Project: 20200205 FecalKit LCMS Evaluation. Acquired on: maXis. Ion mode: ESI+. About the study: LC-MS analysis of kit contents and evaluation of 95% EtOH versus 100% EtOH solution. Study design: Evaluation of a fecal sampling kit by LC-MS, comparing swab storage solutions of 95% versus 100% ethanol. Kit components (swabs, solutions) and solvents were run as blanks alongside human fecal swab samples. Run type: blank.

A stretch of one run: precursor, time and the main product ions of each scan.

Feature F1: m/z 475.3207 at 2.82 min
{475.3216, 1000}
{299.1253, 204}
{188.9090, 170}
{349.8523, 155}
{413.4685, 149}
{340.1365, 137}
{404.8540, 137}
{228.9764, 128}
{412.9431, 125}
{137.0546, 122}
{398.3141, 122}
{80.9165, 115}
{214.9056, 115}
{415.4808, 115}
{357.1642, 112}
{358.8418, 112}
{453.3157, 112}
{473.2287, 112}

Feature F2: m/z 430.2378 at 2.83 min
{430.2372, 1000}
{216.1062, 384}
{217.1088, 92}
{159.0495, 77}
{319.8959, 48}
{115.0130, 46}
{130.9792, 38}
{241.0571, 38}
{123.0862, 34}
{251.0221, 33}
{369.3979, 33}
{90.9445, 32}
{125.1022, 32}
{359.8677, 32}
{309.0761, 31}
{310.8251, 31}
{355.7738, 29}
{155.0159, 28}

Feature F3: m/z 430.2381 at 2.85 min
{430.2391, 1000}
{216.1082, 678}
{159.0436, 155}
{123.0909, 90}
{160.0469, 41}
{242.1206, 38}
{115.0115, 32}
{217.1089, 32}
{298.1887, 31}
{176.0706, 28}
{218.1080, 25}
{214.8919, 24}
{128.0815, 21}

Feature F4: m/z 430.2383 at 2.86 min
{430.2390, 1000}
{216.1068, 499}
{159.0448, 134}
{123.0919, 95}
{217.1112, 57}
{242.1211, 43}
{84.0491, 28}
{334.3868, 24}
{176.0715, 21}
{285.0580, 20}
{160.0500, 18}
{355.4292, 16}

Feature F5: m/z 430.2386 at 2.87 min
{430.2389, 1000}
{216.1068, 460}
{123.0909, 98}
{217.1080, 52}
{159.0424, 50}
{102.0636, 34}
{124.0970, 31}
{242.1229, 30}
{115.0135, 29}
{176.0718, 26}
{99.0153, 24}
{81.0406, 21}
{303.9981, 16}
{255.1446, 16}
{211.0715, 16}
{275.1538, 16}
{328.1067, 16}
{353.8372, 16}

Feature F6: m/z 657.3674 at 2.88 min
{657.3676, 1000}
{619.7068, 109}
{611.1052, 100}
{270.8616, 97}
{547.4584, 95}
{305.1085, 93}
{432.7127, 93}
{641.7256, 93}
{218.9436, 91}
{467.7309, 91}
{208.0351, 88}
{364.9016, 86}
{620.9626, 86}
{640.9965, 86}
{148.0153, 84}
{597.9338, 84}
{262.8904, 81}
{612.4377, 81}

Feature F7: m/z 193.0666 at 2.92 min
{135.0208, 1000}
{193.0657, 570}
{170.9404, 554}
{130.9753, 537}
{161.8704, 504}
{148.0903, 405}
{84.9293, 364}
{109.9810, 364}
{150.0429, 347}
{122.0476, 322}
{128.9305, 306}
{169.0317, 289}
{178.8822, 289}
{151.9250, 273}
{151.9854, 256}
{162.8822, 207}
{152.0900, 182}

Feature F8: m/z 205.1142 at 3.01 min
{205.1145, 1000}
{178.0994, 180}
{176.9873, 82}
{158.9806, 62}
{193.0501, 41}
{77.9895, 40}
{150.0571, 34}
{118.9233, 33}
{165.0869, 33}
{188.0603, 33}
{81.0402, 32}
{146.9775, 32}
{112.9678, 31}
{134.9582, 31}
{189.0284, 31}
{202.9546, 31}
{143.0032, 27}
{130.8642, 26}

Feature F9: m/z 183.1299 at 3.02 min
{141.9369, 1000}
{156.1159, 666}
{97.9402, 376}
{159.9488, 271}
{160.0329, 179}
{123.0547, 139}
{153.9424, 114}
{122.8839, 104}
{132.9702, 100}
{138.0164, 97}
{158.9462, 97}
{169.0677, 97}
{149.0435, 95}
{126.9524, 93}
{130.9195, 91}
{161.0782, 91}
{136.0533, 88}
{118.0209, 86}

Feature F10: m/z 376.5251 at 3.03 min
{130.9770, 1000}
{148.9908, 597}
{330.9183, 311}
{312.8961, 258}
{313.2006, 194}
{167.0045, 155}
{348.9918, 151}
{112.9690, 132}
{239.9082, 115}
{328.9365, 106}
{118.9729, 99}
{310.9113, 99}
{329.9387, 97}
{239.1091, 94}
{331.9146, 94}
{99.9592, 93}
{276.1768, 93}
{265.1184, 91}

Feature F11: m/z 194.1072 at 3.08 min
{84.9293, 1000}
{135.0235, 837}
{130.9769, 735}
{136.0612, 539}
{164.9586, 539}
{134.0499, 444}
{138.0495, 419}
{161.9351, 342}
{118.8914, 333}
{154.9445, 333}
{98.9459, 299}
{160.8884, 299}
{152.9263, 291}
{140.9668, 282}
{136.0199, 273}
{158.9797, 214}
{101.9222, 188}
{148.9858, 188}

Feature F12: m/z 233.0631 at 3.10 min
{233.0632, 1000}
{202.0468, 151}
{150.9957, 139}
{160.0119, 139}
{190.9951, 133}
{144.9933, 130}
{209.0097, 130}
{202.0870, 127}
{163.0045, 123}
{189.0242, 120}
{211.9981, 120}
{193.9750, 117}
{192.9202, 114}
{193.0664, 114}
{210.9250, 111}
{145.0777, 108}
{117.9711, 105}
{176.9290, 89}

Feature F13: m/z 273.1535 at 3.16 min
{273.1539, 1000}
{200.9028, 101}
{250.9560, 97}
{191.0458, 81}
{244.9524, 79}
{130.9768, 72}
{195.1858, 72}
{167.0837, 70}
{176.9850, 68}
{164.9389, 62}
{190.0982, 62}
{238.8940, 62}
{212.9670, 60}
{171.0146, 58}
{195.0581, 58}
{219.0631, 56}
{232.8549, 56}
{245.9402, 54}

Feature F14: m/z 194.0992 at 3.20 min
{194.0990, 1000}
{135.0209, 165}
{99.9599, 123}
{151.9331, 102}
{84.9304, 84}
{130.9716, 83}
{147.9473, 71}
{169.9615, 69}
{89.0080, 65}
{157.0816, 65}
{164.9637, 65}
{126.9559, 44}
{134.8625, 44}

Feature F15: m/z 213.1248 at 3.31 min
{213.1260, 1000}
{125.9619, 364}
{84.9303, 129}
{111.0105, 129}
{166.9933, 110}
{149.9144, 108}
{138.9886, 103}
{96.9987, 92}
{121.0746, 92}
{129.0219, 88}
{112.9895, 86}
{110.9495, 84}
{174.1194, 84}
{143.9732, 73}
{145.0224, 71}
{131.9067, 69}
{195.0812, 67}
{197.0326, 62}

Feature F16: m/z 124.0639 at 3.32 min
{124.0618, 1000}
{83.0306, 192}
{106.9981, 164}
{115.9380, 109}
{113.9389, 100}
{109.9221, 90}
{80.9114, 74}
{116.9430, 51}

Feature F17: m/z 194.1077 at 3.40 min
{135.0186, 1000}
{164.9978, 224}
{151.0193, 199}
{84.9263, 194}
{161.9144, 194}
{183.0506, 194}
{167.0912, 179}
{110.9503, 169}
{98.9935, 164}
{152.9253, 164}
{151.9527, 149}
{170.8921, 149}
{137.0715, 144}
{181.7831, 134}
{111.0869, 129}
{148.9908, 124}

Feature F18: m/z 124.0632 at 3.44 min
{124.0617, 1000}
{84.9295, 168}
{99.9207, 89}
{82.9501, 56}
{113.9393, 51}
{105.9992, 43}

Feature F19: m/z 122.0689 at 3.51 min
{122.0702, 1000}
{113.9382, 357}
{103.9800, 144}
{99.9228, 134}
{105.0434, 89}
{102.9827, 87}
{82.9064, 81}
{111.9446, 76}
{81.9078, 66}
{103.0081, 66}

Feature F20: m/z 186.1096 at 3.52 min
{163.0944, 1000}
{145.0835, 556}
{181.1064, 431}
{127.0692, 260}
{128.0682, 197}
{84.9292, 177}
{74.9948, 141}
{122.9858, 112}
{186.1072, 91}
{182.1385, 87}
{161.0093, 82}
{162.0396, 82}
{112.9649, 78}
{119.0208, 76}
{138.9818, 73}
{145.9060, 73}
{179.0140, 69}
{143.9743, 65}

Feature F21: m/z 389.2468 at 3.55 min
{389.2455, 1000}
{366.8621, 112}
{337.9819, 107}
{357.9483, 107}
{123.0170, 98}
{133.0092, 98}
{139.0549, 98}
{207.0087, 98}
{311.0916, 98}
{312.9184, 98}
{225.8454, 96}
{123.0541, 91}
{370.9851, 91}
{155.9167, 89}
{309.0286, 89}
{387.2269, 89}
{323.9321, 86}
{256.1783, 84}

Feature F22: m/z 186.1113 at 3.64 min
{163.0933, 1000}
{84.9304, 824}
{145.0821, 658}
{89.0110, 323}
{186.1114, 313}
{102.9930, 166}
{171.0079, 156}
{74.9944, 147}
{157.0191, 143}
{107.0269, 127}
{124.9385, 127}
{126.0687, 127}
{127.9553, 127}
{176.9984, 127}
{161.9830, 121}
{162.9836, 121}
{98.9582, 117}
{121.0384, 111}

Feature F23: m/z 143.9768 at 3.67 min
{121.9959, 1000}
{103.9802, 680}
{84.9317, 514}
{127.0713, 125}
{98.9411, 113}
{131.9848, 107}
{82.9122, 103}
{97.0173, 103}
{85.0342, 97}
{102.9539, 91}
{83.0549, 85}
{74.9922, 60}
{129.0039, 53}

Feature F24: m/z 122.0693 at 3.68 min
{122.0700, 1000}
{113.9374, 260}
{105.0418, 74}
{97.9869, 72}
{115.9178, 68}
{109.9916, 55}
{102.9174, 53}

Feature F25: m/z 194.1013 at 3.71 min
{194.0995, 1000}
{135.0185, 263}
{136.0243, 128}
{92.9237, 78}
{176.0480, 76}
{146.0117, 74}
{113.0062, 72}
{147.0605, 72}
{170.9475, 66}
{153.9267, 64}
{112.9653, 62}
{150.9597, 62}
{171.0101, 62}
{134.9177, 56}
{146.9523, 56}
{151.9135, 54}
{84.9289, 53}
{152.9218, 45}

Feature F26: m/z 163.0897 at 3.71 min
{128.0263, 1000}
{137.0331, 714}
{122.0241, 489}
{140.0370, 302}
{131.0272, 280}
{91.9990, 247}
{115.9286, 214}
{149.0370, 209}
{152.9646, 209}
{101.0053, 198}
{132.9811, 198}
{80.9611, 187}
{106.0055, 181}
{116.9420, 181}
{146.0095, 181}
{141.9795, 176}
{84.9312, 165}
{145.0822, 154}

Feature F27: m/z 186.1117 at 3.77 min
{163.0941, 1000}
{145.0806, 737}
{127.0693, 398}
{181.1078, 207}
{186.1100, 188}
{99.0347, 166}
{89.0129, 96}
{128.9255, 88}
{143.9688, 77}
{164.0973, 76}
{74.9974, 71}
{146.0846, 56}
{169.0571, 54}
{145.9122, 52}
{81.0391, 50}
{147.0881, 41}
{94.9868, 40}
{143.0615, 40}

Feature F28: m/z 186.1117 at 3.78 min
{163.0959, 1000}
{145.0822, 525}
{186.1085, 289}
{127.0684, 252}
{99.0333, 158}
{164.0963, 135}
{181.1035, 94}
{146.0836, 87}
{165.1008, 86}
{161.9892, 82}
{143.9720, 61}
{129.9454, 59}
{169.1043, 57}
{86.9952, 54}
{162.9398, 47}
{151.0679, 45}
{117.9104, 44}
{75.9963, 42}

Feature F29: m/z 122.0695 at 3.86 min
{122.0723, 1000}
{113.9370, 445}
{78.9869, 155}
{74.9783, 112}
{112.9419, 102}
{93.0143, 84}
{115.9134, 48}

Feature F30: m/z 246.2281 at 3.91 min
{246.2283, 1000}
{140.9713, 175}
{124.0634, 133}
{116.0059, 101}
{241.0979, 94}
{228.2153, 88}
{136.8728, 83}
{106.0583, 81}
{136.8534, 81}
{148.9883, 72}
{180.0005, 72}
{120.9696, 70}
{208.9438, 70}
{214.9066, 70}
{132.9485, 67}
{152.0728, 67}
{215.0841, 65}
{243.7443, 56}

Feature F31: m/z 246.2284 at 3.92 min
{246.2293, 1000}
{124.0623, 314}
{228.2131, 77}
{165.0907, 41}
{230.8614, 39}
{106.0584, 38}
{203.0977, 38}
{131.0445, 37}
{172.9600, 37}
{130.9735, 33}
{199.8773, 33}
{204.9174, 33}
{237.9789, 33}
{189.0415, 32}
{88.0441, 31}
{164.9236, 31}
{86.0282, 30}
{231.9109, 29}

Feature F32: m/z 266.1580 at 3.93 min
{266.1577, 1000}
{156.9999, 165}
{180.0947, 117}
{207.0498, 103}
{222.9963, 103}
{122.9567, 100}
{158.9287, 96}
{123.0522, 93}
{138.9776, 89}
{223.0624, 86}
{249.1379, 86}
{222.0150, 84}
{234.9007, 81}
{111.0170, 79}
{164.8963, 77}
{130.9793, 72}
{192.8668, 72}
{207.9912, 72}

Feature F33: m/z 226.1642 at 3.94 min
{226.1642, 1000}
{163.1289, 248}
{81.0394, 169}
{197.0390, 145}
{149.1131, 114}
{83.0540, 105}
{146.0481, 105}
{135.9155, 99}
{150.0515, 99}
{95.0550, 90}
{90.9484, 88}
{199.0138, 88}
{160.8868, 86}
{166.9616, 86}
{131.9970, 83}
{206.9550, 83}
{97.0734, 79}
{126.0001, 79}

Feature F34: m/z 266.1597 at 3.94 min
{266.1587, 1000}
{78.9650, 194}
{191.0121, 134}
{200.8893, 131}
{123.0502, 121}
{173.1218, 121}
{95.0579, 118}
{234.9700, 115}
{177.9395, 110}
{134.0826, 102}
{155.0474, 102}
{111.0927, 92}
{175.9495, 92}
{192.8723, 92}
{239.8857, 92}
{194.9162, 89}
{130.9753, 87}
{219.9125, 87}

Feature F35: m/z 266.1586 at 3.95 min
{266.1587, 1000}
{185.0276, 120}
{166.9679, 111}
{136.9069, 109}
{257.7472, 103}
{99.9602, 98}
{184.9922, 98}
{190.9198, 98}
{180.9231, 92}
{196.9719, 90}
{244.9451, 90}
{257.0565, 90}
{146.9569, 87}
{173.0286, 85}
{181.0561, 85}
{227.0737, 85}
{234.1296, 85}
{240.9260, 81}

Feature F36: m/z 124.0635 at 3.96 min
{124.0622, 1000}
{84.9302, 156}
{111.9559, 68}
{81.9056, 64}
{113.9281, 55}
{109.9205, 53}
{99.9190, 42}

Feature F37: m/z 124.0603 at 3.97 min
{124.0614, 1000}
{84.9297, 133}
{99.9210, 38}
{113.9376, 31}
{116.9433, 31}
{120.9805, 31}
{83.0292, 28}
{81.9063, 27}

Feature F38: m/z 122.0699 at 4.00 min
{122.0699, 1000}
{113.9376, 191}
{112.9472, 112}
{84.9306, 93}
{90.9178, 72}
{98.9385, 67}
{81.9080, 59}
{100.9165, 59}
{101.0387, 53}
{99.9201, 31}

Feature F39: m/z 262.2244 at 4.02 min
{262.2260, 1000}
{222.9992, 193}
{225.0243, 126}
{162.0209, 119}
{126.0252, 113}
{148.0439, 113}
{202.8896, 113}
{118.0605, 111}
{130.9797, 106}
{227.9285, 106}
{168.9585, 101}
{215.0351, 95}
{137.0744, 93}
{172.9326, 90}
{80.9170, 85}
{174.9471, 85}
{203.0910, 82}
{186.9639, 80}

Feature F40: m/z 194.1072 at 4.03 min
{135.0200, 1000}
{177.0215, 299}
{107.9356, 277}
{182.0469, 277}
{105.9764, 228}
{119.9464, 217}
{108.9529, 212}
{112.9604, 212}
{151.9140, 212}
{170.9516, 201}
{107.0190, 190}
{178.9614, 190}
{130.9729, 163}
{84.9277, 158}
{76.8964, 152}
{177.0702, 125}
{102.9184, 120}
{99.9600, 98}

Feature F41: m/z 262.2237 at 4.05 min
{262.2248, 1000}
{214.2016, 404}
{254.0470, 185}
{239.0524, 173}
{112.0009, 164}
{121.0757, 140}
{135.0149, 140}
{84.9300, 128}
{228.9034, 128}
{201.1302, 122}
{93.9535, 119}
{175.0060, 115}
{207.9197, 109}
{179.8815, 103}
{100.0464, 97}
{131.0113, 97}
{222.9403, 97}
{216.0055, 94}

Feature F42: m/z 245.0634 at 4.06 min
{245.0645, 1000}
{124.0618, 265}
{186.0737, 158}
{150.9892, 143}
{240.9753, 143}
{86.0293, 131}
{176.9859, 127}
{197.0200, 116}
{204.9701, 114}
{226.2011, 114}
{106.0625, 107}
{220.8910, 100}
{205.0749, 98}
{131.0452, 94}
{226.1715, 91}
{208.9083, 87}
{221.9684, 87}
{148.0615, 80}

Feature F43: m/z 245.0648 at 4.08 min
{245.0638, 1000}
{124.0627, 450}
{240.9891, 139}
{200.9370, 131}
{118.0604, 118}
{203.9552, 113}
{203.9742, 110}
{226.2045, 107}
{227.1258, 107}
{159.9121, 105}
{238.8701, 105}
{223.0833, 99}
{132.0767, 94}
{227.2107, 94}
{199.9775, 91}
{154.9473, 89}
{218.0127, 89}
{130.8576, 86}

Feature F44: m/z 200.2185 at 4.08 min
{200.2174, 1000}
{158.9365, 188}
{181.0587, 112}
{193.0165, 109}
{116.1215, 105}
{143.9232, 103}
{146.9477, 94}
{171.0151, 89}
{148.0193, 87}
{84.9278, 78}
{149.9340, 76}
{166.9550, 65}
{117.9397, 62}
{181.9689, 60}
{97.0359, 58}
{160.9926, 45}

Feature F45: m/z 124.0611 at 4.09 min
{124.0616, 1000}
{84.9296, 213}
{113.9361, 101}
{98.9486, 70}
{115.9391, 61}

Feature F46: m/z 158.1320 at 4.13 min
{158.1332, 1000}
{115.9315, 147}
{144.9762, 125}
{117.9323, 114}
{128.9257, 103}
{116.9567, 102}
{96.9772, 95}
{97.0376, 68}
{125.0293, 65}
{76.8967, 57}
{98.9333, 57}
{131.0095, 57}
{133.9446, 57}
{153.0198, 55}
{112.0003, 52}
{135.9407, 51}
{95.0557, 49}
{114.9462, 48}

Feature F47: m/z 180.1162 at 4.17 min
{180.1195, 1000}
{98.0445, 111}
{169.0397, 104}
{170.0368, 101}
{158.0271, 99}
{117.9727, 94}
{149.9406, 94}
{163.0235, 92}
{123.0188, 90}
{168.9479, 83}
{165.0461, 76}

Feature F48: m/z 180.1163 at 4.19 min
{180.1163, 1000}
{166.9684, 132}
{140.9328, 115}
{120.0481, 106}
{84.9284, 99}
{128.0479, 97}
{109.0721, 90}
{123.0538, 90}
{151.9282, 88}
{140.8919, 85}
{143.0071, 85}
{170.9438, 85}
{123.0159, 83}
{176.9595, 79}
{137.9548, 72}
{141.9324, 69}
{171.0030, 67}
{158.9443, 65}

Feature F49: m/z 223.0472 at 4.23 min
{207.0147, 1000}
{223.0506, 397}
{190.9819, 238}
{208.9961, 144}
{191.9823, 124}
{208.0113, 123}
{140.9369, 114}
{181.9691, 112}
{180.9355, 111}
{141.9125, 85}
{148.9895, 78}
{162.9559, 72}
{153.8947, 67}
{204.9124, 66}
{101.9231, 60}
{146.9506, 60}
{162.1055, 60}
{200.9798, 57}

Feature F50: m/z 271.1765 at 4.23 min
{271.1752, 1000}
{176.9865, 148}
{241.8989, 148}
{120.0156, 135}
{184.1233, 135}
{184.9706, 130}
{188.9022, 130}
{219.8723, 111}
{227.0616, 111}
{125.9626, 103}
{197.9393, 89}
{187.1162, 86}
{188.8088, 86}
{248.8910, 84}
{206.9079, 81}
{212.9697, 81}
{269.0806, 79}
{228.8698, 76}

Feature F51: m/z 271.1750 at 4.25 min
{271.1752, 1000}
{82.9144, 156}
{249.9609, 144}
{168.0022, 142}
{181.0601, 142}
{256.1599, 142}
{256.9609, 136}
{194.8890, 133}
{269.1414, 122}
{154.0462, 117}
{226.9668, 111}
{230.8258, 111}
{267.0439, 108}
{96.0288, 103}
{156.9900, 100}
{87.9188, 97}
{158.9084, 97}
{186.2100, 97}

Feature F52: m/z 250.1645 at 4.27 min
{250.1638, 1000}
{193.0621, 168}
{137.9421, 98}
{192.9346, 92}
{222.9274, 90}
{116.0354, 82}
{80.8752, 80}
{176.9764, 74}
{202.9534, 74}
{222.8879, 72}
{84.9291, 68}
{198.0786, 68}
{211.8966, 68}
{86.9461, 66}
{133.0086, 66}
{220.9411, 66}
{172.8765, 59}
{192.8259, 59}

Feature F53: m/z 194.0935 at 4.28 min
{135.0192, 1000}
{130.9784, 606}
{135.0754, 525}
{166.8449, 515}
{95.0580, 424}
{179.9912, 404}
{168.9956, 374}
{158.9452, 364}
{165.9700, 333}
{153.1049, 323}
{187.9632, 293}
{107.9326, 273}
{126.9434, 182}
{174.8581, 182}

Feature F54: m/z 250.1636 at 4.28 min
{250.1645, 1000}
{236.9369, 159}
{244.0722, 134}
{124.0219, 113}
{200.9360, 99}
{168.9151, 97}
{136.9367, 91}
{154.9341, 91}
{202.9431, 91}
{133.9099, 86}
{229.9947, 83}
{215.0947, 78}
{244.9474, 75}
{209.0040, 59}
{235.0878, 54}
{193.0618, 48}

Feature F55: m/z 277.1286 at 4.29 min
{277.1274, 1000}
{213.9084, 116}
{212.8484, 107}
{210.9334, 84}
{175.8803, 81}
{270.0188, 81}
{179.9059, 77}
{153.9258, 75}
{218.9342, 73}
{170.9368, 72}
{202.0794, 70}
{212.9356, 70}
{237.9130, 68}
{172.0566, 64}
{236.8876, 64}
{247.0485, 64}
{237.0401, 63}
{271.1152, 63}

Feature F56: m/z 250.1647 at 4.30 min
{250.1630, 1000}
{174.9379, 149}
{98.9478, 120}
{191.0978, 120}
{222.9330, 114}
{229.0362, 106}
{138.9829, 104}
{81.0380, 101}
{168.9518, 101}
{179.0490, 98}
{210.0104, 80}
{137.1095, 61}
{203.0374, 51}

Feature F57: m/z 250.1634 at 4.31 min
{250.1639, 1000}
{128.9592, 97}
{197.9388, 93}
{167.0021, 87}
{174.8878, 83}
{192.9101, 83}
{236.9404, 83}
{192.8272, 76}
{229.9384, 76}
{114.8950, 74}
{190.9572, 74}
{198.1346, 74}
{206.0050, 74}
{141.0665, 72}
{120.0297, 68}
{138.0063, 68}
{201.0323, 62}
{115.0088, 54}

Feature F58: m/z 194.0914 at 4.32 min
{135.0183, 1000}
{152.9296, 418}
{190.9184, 308}
{121.0375, 302}
{133.0679, 253}
{172.0214, 253}
{120.9754, 242}
{169.9433, 225}
{174.9568, 214}
{177.0026, 214}
{143.9729, 192}
{148.9890, 187}
{168.9712, 187}
{186.9755, 181}
{99.9615, 176}
{165.8818, 176}
{76.9388, 170}
{107.9330, 165}

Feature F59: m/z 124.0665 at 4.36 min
{115.9401, 1000}
{99.9181, 706}
{115.9176, 686}
{84.9296, 667}
{122.0676, 568}

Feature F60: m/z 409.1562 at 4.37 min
{409.1516, 1000}
{251.1143, 100}
{173.0553, 91}
{367.9765, 86}
{336.9993, 82}
{384.2030, 82}
{392.1166, 82}
{287.8207, 80}
{288.9044, 76}
{369.4496, 76}
{282.8674, 74}
{302.9888, 74}
{311.0695, 74}
{242.9427, 71}
{374.4403, 71}
{188.8478, 69}
{220.0070, 69}
{248.9081, 69}

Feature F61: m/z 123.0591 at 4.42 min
{113.9359, 1000}
{105.0431, 530}
{80.9524, 400}
{80.9094, 370}
{118.9889, 370}
{99.9161, 340}

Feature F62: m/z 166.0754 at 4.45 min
{84.9295, 1000}
{125.9611, 318}
{143.9737, 219}
{124.0601, 69}
{161.9841, 53}
{149.0774, 46}
{124.0238, 41}
{107.0187, 36}
{83.0307, 32}
{152.9648, 32}

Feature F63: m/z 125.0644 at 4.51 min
{84.9291, 1000}
{125.0637, 143}
{84.0346, 109}
{102.9447, 96}
{115.9380, 66}
{82.9488, 60}
{90.9177, 55}
{83.9167, 41}

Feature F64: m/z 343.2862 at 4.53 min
{240.2160, 1000}
{241.2216, 395}
{343.2843, 175}
{136.9185, 89}
{283.2209, 76}
{297.2112, 76}
{227.2050, 72}
{131.0591, 69}
{130.9806, 67}
{195.0034, 67}
{303.9453, 67}
{194.9053, 64}
{183.1211, 62}
{325.2403, 61}
{165.8702, 59}
{183.9830, 59}
{308.0578, 57}
{139.0287, 55}

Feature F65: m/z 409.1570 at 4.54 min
{409.1558, 1000}
{352.8757, 146}
{331.1577, 140}
{342.9413, 138}
{356.0231, 122}
{407.2088, 117}
{114.9415, 114}
{220.9175, 114}
{123.0140, 112}
{351.2023, 109}
{223.1580, 107}
{80.9204, 104}
{215.0432, 101}
{240.8062, 99}
{210.0474, 96}
{261.9182, 94}
{220.8615, 88}
{256.1467, 88}

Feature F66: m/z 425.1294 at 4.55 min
{425.1319, 1000}
{241.8677, 95}
{382.7255, 93}
{298.0096, 89}
{326.9357, 89}
{404.4558, 86}
{295.1418, 84}
{136.8965, 78}
{192.8625, 78}
{273.8583, 78}
{343.0150, 78}
{358.9365, 74}
{385.9700, 74}
{208.0814, 73}
{284.9190, 69}
{294.9301, 69}
{338.8105, 69}
{354.9859, 69}

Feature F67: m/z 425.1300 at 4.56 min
{425.1308, 1000}
{235.0860, 51}
{123.0553, 48}
{86.0642, 47}
{423.1881, 44}
{263.0540, 43}
{347.1282, 42}
{369.9819, 41}
{342.9252, 40}
{288.8933, 39}
{362.8238, 39}
{383.1427, 39}
{397.4595, 39}
{205.8696, 38}
{278.1819, 38}
{390.1700, 38}
{401.1104, 38}
{82.9132, 37}

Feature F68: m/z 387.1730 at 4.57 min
{105.0426, 1000}
{121.0387, 194}
{106.0452, 109}
{129.0289, 68}
{387.1709, 44}
{147.0434, 34}
{119.0242, 32}

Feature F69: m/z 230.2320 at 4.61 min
{230.2325, 1000}
{186.9062, 172}
{149.0707, 167}
{199.0866, 129}
{129.0679, 116}
{110.9533, 105}
{197.0743, 100}
{142.9769, 94}
{214.9003, 91}
{178.1080, 73}
{161.9878, 71}
{166.9345, 71}
{195.8415, 71}
{212.2162, 71}
{225.0465, 71}
{211.1686, 65}
{133.9842, 62}
{210.0852, 60}

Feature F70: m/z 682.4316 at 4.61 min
{409.1599, 1000}
{410.1610, 363}
{282.8811, 118}
{296.2428, 100}
{638.9286, 86}
{328.0717, 79}
{474.7745, 79}
{204.9405, 74}
{433.2795, 74}
{451.8058, 74}
{115.9365, 72}
{218.9594, 72}
{671.7299, 69}
{90.9456, 67}
{367.1420, 67}
{136.8956, 65}
{330.9205, 65}
{333.0528, 63}

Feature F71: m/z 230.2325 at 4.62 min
{230.2331, 1000}
{199.0929, 141}
{208.0379, 58}
{83.0587, 55}
{135.0591, 54}
{123.0919, 50}
{82.9497, 48}
{127.0180, 47}
{190.0542, 47}
{198.0832, 43}
{221.2142, 43}
{136.9241, 42}
{146.0452, 42}
{191.9391, 38}
{80.9164, 36}
{84.9292, 36}
{119.9697, 35}
{160.9003, 32}

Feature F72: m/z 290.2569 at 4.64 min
{290.2579, 1000}
{242.2343, 322}
{122.0564, 88}
{200.0773, 60}
{138.9793, 56}
{252.9174, 51}
{90.9463, 46}
{261.9521, 46}
{163.8998, 43}
{184.9292, 42}
{243.2404, 42}
{244.1097, 42}
{248.8941, 40}
{208.9689, 39}
{243.0835, 39}
{262.9255, 39}
{89.0465, 37}
{242.0213, 37}

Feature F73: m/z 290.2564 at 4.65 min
{290.2583, 1000}
{242.2319, 303}
{243.2379, 37}
{271.8756, 37}
{118.0611, 36}
{242.2050, 24}
{161.8994, 23}
{87.0151, 22}
{88.0497, 22}
{248.9082, 21}
{182.9108, 20}
{168.9353, 20}
{274.9886, 20}
{123.9421, 18}
{268.0223, 18}
{265.8830, 17}
{140.8927, 17}
{266.9361, 17}

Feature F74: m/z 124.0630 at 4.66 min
{124.0622, 1000}
{83.0307, 127}
{109.9181, 47}
{113.9390, 23}
